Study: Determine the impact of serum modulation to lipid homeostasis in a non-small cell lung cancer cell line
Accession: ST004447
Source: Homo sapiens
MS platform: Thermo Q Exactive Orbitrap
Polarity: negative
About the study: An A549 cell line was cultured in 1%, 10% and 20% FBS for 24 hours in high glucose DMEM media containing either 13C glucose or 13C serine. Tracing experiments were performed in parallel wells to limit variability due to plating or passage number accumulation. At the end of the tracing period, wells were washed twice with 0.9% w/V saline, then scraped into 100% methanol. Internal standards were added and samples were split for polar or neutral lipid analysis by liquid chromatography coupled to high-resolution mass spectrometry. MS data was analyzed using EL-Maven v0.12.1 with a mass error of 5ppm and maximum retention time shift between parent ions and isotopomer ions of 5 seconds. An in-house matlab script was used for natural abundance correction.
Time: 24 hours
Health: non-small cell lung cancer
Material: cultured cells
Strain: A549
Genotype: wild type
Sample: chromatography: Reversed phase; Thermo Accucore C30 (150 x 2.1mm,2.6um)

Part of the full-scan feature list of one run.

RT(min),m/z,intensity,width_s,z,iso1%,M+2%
17.11,782.539,5.0e4,19,-,-,-
17.11,857.590,4.6e4,7,-,-,-
17.12,821.540,1.1e5,8,1,49,-
17.12,1144.243,6.3e4,71,-,-,-
17.12,759.119,6.0e4,110,-,-,-
17.12,565.098,5.3e4,87,-,-,-
17.12,1015.174,4.5e4,7,-,-,-
17.13,708.523,1.1e5,12,1,43,-
17.14,812.551,1.4e5,9,1,48,-
17.14,756.147,1.2e5,155,-,-,-
17.14,861.168,1.0e5,149,-,-,-
17.14,954.293,9.3e4,5,-,-,-
17.14,711.532,8.0e4,13,-,-,-
17.14,799.587,5.0e4,5,-,-,-
17.15,792.274,4.5e4,7,-,-,-
17.16,1100.261,5.2e4,72,-,-,-
17.16,816.564,4.9e4,10,-,-,-
17.16,731.169,4.8e4,40,-,-,-
17.17,312.291,1.1e5,10,-,-,-
17.17,733.140,1.1e5,110,-,-,-
17.17,706.486,8.8e4,7,-,-,-
17.17,916.282,6.4e4,7,-,-,-
17.17,859.550,5.1e4,10,-,-,-
17.17,499.088,4.9e4,11,-,-,-
17.17,730.124,4.8e4,10,-,-,-
17.18,1166.245,2.2e5,139,1,45,-
17.18,1012.201,1.3e5,122,-,-,-
17.18,948.188,1.2e5,139,-,-,-
17.18,820.160,1.1e5,215,-,-,-
17.18,1140.229,1.1e5,167,-,-,-
17.18,743.521,1.0e5,7,-,-,-
17.18,989.196,9.0e4,106,-,-,-
17.18,720.127,6.0e4,148,-,-,-
17.18,1054.287,5.7e4,4,-,-,-
17.18,807.496,5.6e4,5,-,-,-
17.18,785.108,5.1e4,5,-,-,-
17.19,751.549,1.1e5,6,1,55,36
17.19,744.524,1.0e5,5,-,-,-
17.19,804.486,8.3e4,6,1,57,-
17.19,1141.205,7.3e4,90,-,-,-
17.19,696.146,6.8e4,122,-,-,-
17.19,887.146,5.3e4,73,-,-,-
17.19,838.302,4.6e4,3,-,-,-
17.20,802.303,2.3e5,9,1,32,-
17.20,747.536,1.7e5,6,1,56,108
17.20,745.527,1.6e5,6,1,73,-
17.20,835.556,8.1e4,10,-,-,-
17.20,888.188,8.0e4,99,-,-,-
17.20,770.561,6.8e4,22,-,-,-
17.20,1104.211,5.2e4,77,-,-,-
17.21,884.174,1.1e5,240,-,-,-
17.21,238.095,7.2e4,115,-,-,-
17.21,735.543,4.8e4,8,-,-,-
17.21,830.523,4.7e4,11,-,-,-
17.23,838.567,1.7e5,14,1,48,-
17.23,841.578,1.6e5,15,1,48,-
17.24,769.320,5.4e4,4,-,-,-
17.24,644.469,5.2e4,4,-,-,-
17.24,778.567,5.2e4,7,-,-,-
17.25,833.512,1.2e5,7,1,40,-
17.25,1045.218,5.7e4,11,-,-,-
17.26,810.586,8.6e4,11,-,-,-
17.26,820.473,5.9e4,5,-,-,-
17.27,830.502,1.7e5,7,1,54,-
17.27,790.558,7.2e4,15,-,-,-
17.27,619.570,6.4e4,6,-,-,-
17.27,539.128,4.6e4,9,-,-,-
17.28,773.538,1.7e5,8,-,-,-
17.28,811.588,1.2e5,15,1,68,96
17.28,824.174,7.5e4,133,-,-,-
17.28,902.600,5.9e4,8,-,-,-
17.28,677.140,5.3e4,70,-,-,-
17.28,868.540,4.7e4,3,-,-,-
17.29,1139.225,2.7e5,141,-,-,-
17.29,734.539,1.2e5,16,-,-,-
17.29,799.588,6.1e4,7,-,-,-
17.29,762.479,5.3e4,2,-,-,-
17.30,735.571,8.4e4,7,-,-,-
17.30,697.496,7.6e4,5,-,-,-
17.30,719.152,5.9e4,129,-,-,-
17.30,744.503,5.6e4,13,-,-,-
17.30,842.523,4.9e4,4,-,-,-
17.30,801.594,4.7e4,3,-,-,-
17.31,579.537,1.4e5,8,-,-,-
17.31,700.497,8.3e4,6,-,-,-
17.31,808.578,7.9e4,10,-,-,-
17.31,807.574,6.7e4,10,-,-,-
17.31,703.505,6.5e4,3,-,-,-
17.32,809.581,1.0e5,12,-,-,-
17.32,784.570,9.3e4,7,-,-,-
17.32,817.577,7.9e4,2,-,-,-
17.33,921.566,9.8e4,14,-,-,-
17.33,780.555,8.0e4,7,-,-,-
17.33,818.581,6.8e4,4,-,-,-
17.33,1016.214,5.8e4,15,-,-,-
17.34,873.519,1.2e5,9,-,-,-
17.34,951.537,8.4e4,9,-,-,-
17.34,889.569,6.4e4,5,-,-,-
17.34,788.581,6.4e4,9,-,-,-
17.34,1078.213,6.4e4,7,-,-,-
